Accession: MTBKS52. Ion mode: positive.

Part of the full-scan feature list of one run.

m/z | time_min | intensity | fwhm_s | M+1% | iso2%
533.487 | 15.11 | 3.1e1 | 4 | - | -
635.628 | 15.12 | 3.8e1 | 5 | - | -
113.963 | 15.12 | 2.1e1 | 4 | - | -
538.545 | 15.13 | 9.8e1 | 13 | - | -
548.521 | 15.13 | 9.6e1 | 5 | - | -
494.486 | 15.13 | 7.1e1 | 5 | - | -
142.994 | 15.13 | 5.0e1 | 7 | - | -
597.660 | 15.13 | 3.4e1 | 5 | - | -
666.693 | 15.13 | 2.9e1 | 5 | - | -
483.483 | 15.13 | 2.0e1 | 5 | - | -
113.019 | 15.14 | 1.1e2 | 40 | - | -
534.510 | 15.14 | 8.4e1 | 9 | - | -
594.606 | 15.14 | 8.3e1 | 7 | - | -
114.019 | 15.14 | 4.2e1 | 13 | - | -
101.969 | 15.14 | 1.9e1 | 5 | - | -
472.500 | 15.14 | 1.7e1 | 3 | - | -
115.970 | 15.15 | 7.5e1 | 12 | - | -
492.465 | 15.15 | 5.7e1 | 4 | - | -
664.681 | 15.15 | 5.5e1 | 6 | - | -
660.654 | 15.15 | 5.4e1 | 6 | - | -
605.578 | 15.15 | 4.1e1 | 3 | - | -
690.696 | 15.15 | 3.7e1 | 7 | - | -
617.591 | 15.15 | 3.7e1 | 4 | - | -
125.974 | 15.15 | 1.8e1 | 7 | - | -
562.544 | 15.16 | 9.7e1 | 11 | - | -
245.888 | 15.16 | 2.8e1 | 4 | - | -
117.961 | 15.16 | 2.7e1 | 6 | - | -
188.981 | 15.16 | 1.9e1 | 3 | - | -
536.524 | 15.17 | 1.2e2 | 10 | - | -
624.663 | 15.17 | 5.7e1 | 3 | - | -
537.537 | 15.17 | 5.4e1 | 10 | - | -
718.734 | 15.17 | 2.8e1 | 4 | - | -
452.419 | 15.17 | 2.4e1 | 5 | - | -
524.534 | 15.18 | 9.9e1 | 4 | - | -
604.592 | 15.18 | 7.9e1 | 3 | - | -
638.666 | 15.18 | 6.3e1 | 9 | - | -
546.507 | 15.18 | 5.9e1 | 4 | - | -
595.608 | 15.18 | 4.0e1 | 5 | - | -
500.528 | 15.18 | 3.1e1 | 4 | - | -
634.643 | 15.19 | 7.6e1 | 6 | - | -
619.597 | 15.19 | 4.5e1 | 4 | - | -
511.502 | 15.19 | 4.4e1 | 3 | - | -
483.474 | 15.19 | 2.7e1 | 4 | - | -
113.516 | 15.19 | 1.6e1 | 3 | - | -
223.996 | 15.20 | 9.6e1 | 5 | - | -
144.987 | 15.20 | 7.6e1 | 13 | - | -
684.645 | 15.20 | 2.6e1 | 6 | - | -
554.573 | 15.20 | 7.6e1 | 6 | 52 | -
621.622 | 15.20 | 4.6e1 | 3 | - | -
651.666 | 15.20 | 3.6e1 | 8 | - | -
710.756 | 15.20 | 1.2e1 | 4 | - | -
546.521 | 15.21 | 7.0e1 | 5 | - | -
142.997 | 15.21 | 5.7e1 | 4 | - | -
117.968 | 15.21 | 3.3e1 | 7 | - | -
100.014 | 15.22 | 7.3e1 | 31 | - | -
565.555 | 15.22 | 6.2e1 | 9 | - | -
572.531 | 15.22 | 5.4e1 | 9 | - | -
674.669 | 15.22 | 5.4e1 | 6 | - | -
616.593 | 15.22 | 5.4e1 | 11 | - | -
575.555 | 15.22 | 5.0e1 | 4 | - | -
680.696 | 15.22 | 2.9e1 | 4 | - | -
732.716 | 15.22 | 1.8e1 | 4 | - | -
102.092 | 15.22 | 1.2e1 | 4 | - | -
620.615 | 15.23 | 9.6e1 | 5 | - | -
602.577 | 15.23 | 6.6e1 | 4 | 63 | -
138.986 | 15.23 | 5.5e1 | 4 | - | -
101.510 | 15.23 | 5.1e1 | 18 | - | -
511.511 | 15.23 | 4.9e1 | 2 | - | -
656.620 | 15.23 | 4.5e1 | 15 | - | -
698.665 | 15.23 | 3.8e1 | 4 | - | -
157.006 | 15.23 | 1.9e1 | 4 | - | -
186.989 | 15.24 | 9.7e1 | 7 | - | -
672.646 | 15.24 | 4.7e1 | 3 | - | -
509.491 | 15.24 | 3.8e1 | 4 | - | -
478.455 | 15.24 | 3.6e1 | 7 | - | -
539.192 | 15.24 | 3.4e1 | 5 | - | -
485.490 | 15.24 | 3.0e1 | 6 | - | -
178.997 | 15.24 | 2.3e1 | 7 | - | -
519.466 | 15.24 | 2.0e1 | 6 | - | -
648.648 | 15.25 | 8.2e1 | 6 | - | -
582.600 | 15.25 | 6.9e1 | 4 | - | -
624.642 | 15.25 | 6.1e1 | 4 | - | -
110.021 | 15.25 | 3.9e1 | 8 | - | -
544.486 | 15.25 | 3.6e1 | 4 | - | -
621.603 | 15.26 | 3.8e1 | 4 | - | -
692.701 | 15.26 | 3.7e1 | 3 | - | -
454.450 | 15.26 | 3.2e1 | 6 | - | -
563.545 | 15.26 | 6.3e1 | 4 | - | -
539.537 | 15.26 | 5.8e1 | 3 | - | -
165.997 | 15.26 | 5.7e1 | 12 | - | -
595.621 | 15.26 | 4.7e1 | 4 | - | -
581.581 | 15.26 | 4.2e1 | 3 | - | -
528.548 | 15.26 | 3.2e1 | 4 | - | -
691.675 | 15.26 | 2.9e1 | 5 | - | -
137.973 | 15.26 | 2.5e1 | 4 | - | -
604.591 | 15.27 | 8.9e1 | 3 | - | -
520.494 | 15.27 | 8.6e1 | 7 | - | -
646.637 | 15.27 | 5.9e1 | 6 | - | -
674.660 | 15.27 | 5.6e1 | 4 | 49 | -
645.629 | 15.27 | 3.3e1 | 7 | - | -
